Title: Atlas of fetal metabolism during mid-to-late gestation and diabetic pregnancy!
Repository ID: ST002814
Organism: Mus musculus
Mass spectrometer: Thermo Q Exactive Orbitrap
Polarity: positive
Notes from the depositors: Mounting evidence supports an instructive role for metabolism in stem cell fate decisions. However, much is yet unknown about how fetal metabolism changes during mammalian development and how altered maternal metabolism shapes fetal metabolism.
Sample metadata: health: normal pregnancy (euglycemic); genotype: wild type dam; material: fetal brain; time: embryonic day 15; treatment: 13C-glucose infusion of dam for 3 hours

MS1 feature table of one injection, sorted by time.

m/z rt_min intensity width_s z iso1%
144.0954 4.42 3.5e4 19 - -
221.0909 4.42 2.3e4 22 - -
145.0985 4.42 2.3e4 29 - -
207.1049 4.42 1.6e4 13 - -
221.1030 4.47 1.5e5 32 - -
350.1902 4.47 1.3e5 32 1 31
165.0855 4.47 1.2e5 29 - -
192.0646 4.47 1.2e5 22 - -
204.0808 4.47 1.1e5 19 - -
186.0866 4.47 9.2e4 29 - -
132.1129 4.47 9.2e4 32 - -
198.0864 4.47 7.1e4 38 - -
173.1277 4.47 5.1e4 38 - -
132.0928 4.47 4.4e4 45 - -
420.1775 4.47 4.0e4 25 - -
136.0752 4.47 3.7e4 25 - -
219.1690 4.47 2.5e4 13 - -
455.2208 4.47 2.3e4 16 - -
362.0838 4.47 1.7e4 32 - -
231.0730 4.52 1.3e5 32 - -
159.0271 4.52 1.1e5 35 - -
168.0760 4.52 9.5e4 32 - -
132.0809 4.52 8.8e4 19 - -
267.1325 4.52 8.2e4 38 - -
190.0817 4.52 6.7e4 29 - -
258.0934 4.52 5.0e4 35 - -
322.1591 4.52 3.9e4 42 - -
144.1072 4.52 3.7e4 25 - -
399.0170 4.52 3.5e4 35 - -
228.0832 4.52 2.5e4 32 - -
372.1470 4.52 1.3e4 22 - -
130.0495 4.58 1.7e5 51 1 16
206.1388 4.58 1.5e5 29 - -
200.1752 4.58 9.5e4 19 - -
132.0910 4.58 9.4e4 29 - -
204.0951 4.58 8.9e4 19 - -
244.0883 4.58 7.7e4 32 - -
132.1110 4.58 7.0e4 32 - -
102.0904 4.58 5.4e4 16 - -
184.0571 4.58 5.2e4 22 - -
132.1096 4.58 5.2e4 48 - -
257.0522 4.58 4.8e4 32 - -
353.2005 4.58 3.9e4 26 - -
366.2102 4.58 3.8e4 19 - -
175.0009 4.58 3.7e4 29 - -
206.1693 4.58 3.2e4 32 - -
252.0472 4.58 2.6e4 32 - -
152.0700 4.58 2.3e4 41 - -
129.0656 4.58 2.0e4 29 - -
345.1838 4.58 1.8e4 48 - -
102.0662 4.63 1.1e5 29 - -
145.0490 4.63 1.0e5 38 - -
122.0687 4.63 7.8e4 22 - -
514.3094 4.63 6.1e4 35 1 46
261.1196 4.63 6.1e4 67 - -
413.1392 4.63 6.1e4 26 - -
312.1096 4.63 5.6e4 32 - -
205.1338 4.63 5.3e4 29 - -
321.0402 4.63 4.5e4 26 - -
144.0556 4.63 4.0e4 29 - -
100.1113 4.63 3.9e4 29 - -
210.0780 4.63 2.7e4 22 - -
471.2035 4.63 2.7e4 25 - -
439.1831 4.63 2.4e4 26 - -
444.2681 4.63 2.3e4 32 - -
85.0279 4.68 1.9e5 19 - -
204.1405 4.68 1.7e5 32 - -
186.1118 4.68 1.6e5 32 - -
206.1629 4.68 1.3e5 22 - -
187.1070 4.68 1.2e5 35 - -
205.1153 4.68 6.3e4 25 - -
174.1119 4.68 5.5e4 22 - -
342.3095 4.68 4.6e4 32 - -
176.0651 4.68 4.2e4 38 - -
373.1619 4.68 3.2e4 29 - -
334.0910 4.68 2.7e4 26 - -
147.0556 4.68 2.6e4 29 - -
132.1066 4.73 2.1e5 41 - -
211.0680 4.73 2.1e5 26 - -
204.1093 4.73 1.9e5 32 - -
204.1447 4.73 1.9e5 29 - -
132.1404 4.73 1.8e5 26 - -
132.1202 4.73 1.7e5 29 1 13
202.1179 4.73 1.3e5 32 - -
320.1799 4.73 1.2e5 29 - -
204.1064 4.73 9.9e4 32 - -
132.0949 4.73 8.4e4 42 - -
150.0796 4.73 5.8e4 32 - -
206.1516 4.73 5.2e4 26 - -
227.0415 4.73 4.0e4 19 - -
213.0745 4.73 3.4e4 22 - -
124.0965 4.73 3.4e4 60 - -
191.1019 4.73 3.3e4 29 - -
346.1090 4.73 3.0e4 35 - -
171.1081 4.73 2.7e4 38 - -
146.0523 4.73 2.1e4 29 - -
118.0781 4.79 1.4e5 28 - -
150.0504 4.79 1.2e5 22 - -
286.0954 4.79 8.8e4 16 - -
338.1361 4.79 8.2e4 26 - -
209.0676 4.79 7.8e4 61 - -
445.1625 4.79 6.1e4 64 - -
150.0465 4.79 4.1e4 19 - -
170.0416 4.79 3.5e4 16 - -
392.1463 4.79 3.1e4 32 - -
250.0497 4.84 2.1e5 74 - -
150.0083 4.84 1.8e5 25 - -
206.1592 4.84 1.5e5 38 - -
150.0641 4.84 1.4e5 32 - -
204.1603 4.84 1.1e5 35 - -
291.0685 4.84 1.1e5 22 - -
217.1169 4.84 9.1e4 38 - -
132.1222 4.84 7.3e4 38 - -
388.1879 4.84 7.2e4 32 - -
193.1540 4.84 5.5e4 19 - -
307.0422 4.84 4.8e4 19 - -
292.1486 4.84 4.5e4 32 - -
172.0395 4.84 3.7e4 13 - -
166.0524 4.84 2.5e4 22 - -
405.1564 4.84 2.4e4 22 - -
194.0216 4.90 6.2e4 16 - -
227.0629 4.90 6.0e4 25 - -
176.1387 4.90 5.6e4 32 - -
102.0550 4.90 5.5e4 32 - -
321.2003 4.90 5.2e4 19 - -
172.0597 4.90 5.0e4 28 - -
418.1367 4.90 4.3e4 22 - -
252.1613 4.90 4.1e4 32 - -
207.1007 4.90 2.1e4 25 - -
84.0808 4.90 1.5e4 35 - -
150.0095 4.95 2.2e5 22 - -
243.0519 4.95 2.1e5 16 - -
118.0683 4.95 1.7e5 22 - -
150.0393 4.95 1.5e5 13 - -
118.0917 4.95 1.4e5 35 - -
150.0626 4.95 9.2e4 32 - -
150.1079 4.95 7.6e4 22 - -
280.1376 4.95 6.7e4 35 - -
150.0330 4.95 5.9e4 22 - -
132.0649 4.95 5.8e4 19 - -
205.0174 4.95 4.8e4 25 - -
204.1647 4.95 4.0e4 29 - -
288.1902 4.95 3.2e4 19 - -
320.1620 4.95 2.2e4 13 - -
286.1577 4.95 2.2e4 25 - -
270.1435 4.95 2.1e4 19 - -
150.1057 5.00 1.3e5 26 - -
132.0833 5.00 1.0e5 28 - -
235.1641 5.00 8.6e4 25 - -
118.1048 5.00 7.6e4 47 - -
118.0962 5.00 7.1e4 35 - -
375.2005 5.00 6.4e4 19 - -
205.1056 5.00 5.0e4 32 - -
205.0619 5.00 4.5e4 31 - -
249.0598 5.00 4.3e4 16 - -
336.1749 5.00 3.7e4 22 - -
354.1462 5.00 3.3e4 13 - -
205.1727 5.00 3.3e4 25 - -
400.1805 5.00 3.1e4 22 - -
189.1128 5.00 3.0e4 211 - -
74.0238 5.00 1.8e4 51 - -
269.0867 5.05 2.2e5 32 1 13
473.1759 5.05 1.2e5 19 - -
119.0159 5.05 9.5e4 25 - -
159.0910 5.05 9.2e4 31 - -
136.0421 5.05 7.6e4 25 - -
118.0655 5.05 7.5e4 32 - -
218.1126 5.05 6.1e4 50 - -
308.1587 5.05 4.4e4 16 - -
393.1748 5.05 3.3e4 13 - -
188.0411 5.05 2.5e4 19 - -
310.1743 5.05 2.4e4 22 - -
231.1328 5.05 1.9e4 22 - -
144.0802 5.11 1.2e5 28 1 16
205.0860 5.11 7.2e4 44 - -
170.0594 5.11 6.6e4 25 - -
176.1274 5.11 4.4e4 38 - -
182.0475 5.11 4.0e4 22 - -
406.1796 5.11 3.8e4 38 - -
106.0498 5.11 3.1e4 25 - -
354.1310 5.11 3.0e4 19 - -
456.1012 5.11 2.9e4 38 - -
128.0703 5.11 2.9e4 38 - -
275.1587 5.11 2.8e4 16 - -
130.0643 5.11 2.8e4 25 - -
363.1399 5.11 2.8e4 22 - -
404.9830 5.11 2.4e4 35 - -
372.1493 5.11 2.2e4 22 - -
184.0632 5.11 2.0e4 22 - -
235.0914 5.11 1.9e4 16 - -
336.1911 5.11 1.8e4 57 - -
139.0495 5.16 2.1e5 25 - -
205.0814 5.16 1.6e5 22 - -
114.0548 5.16 9.9e4 28 - -
132.0651 5.16 9.6e4 22 - -
261.0832 5.16 8.3e4 19 - -
191.0543 5.16 5.6e4 19 - -
423.1809 5.16 5.5e4 220 - -
428.0786 5.16 5.1e4 16 - -
138.0108 5.16 4.8e4 28 - -
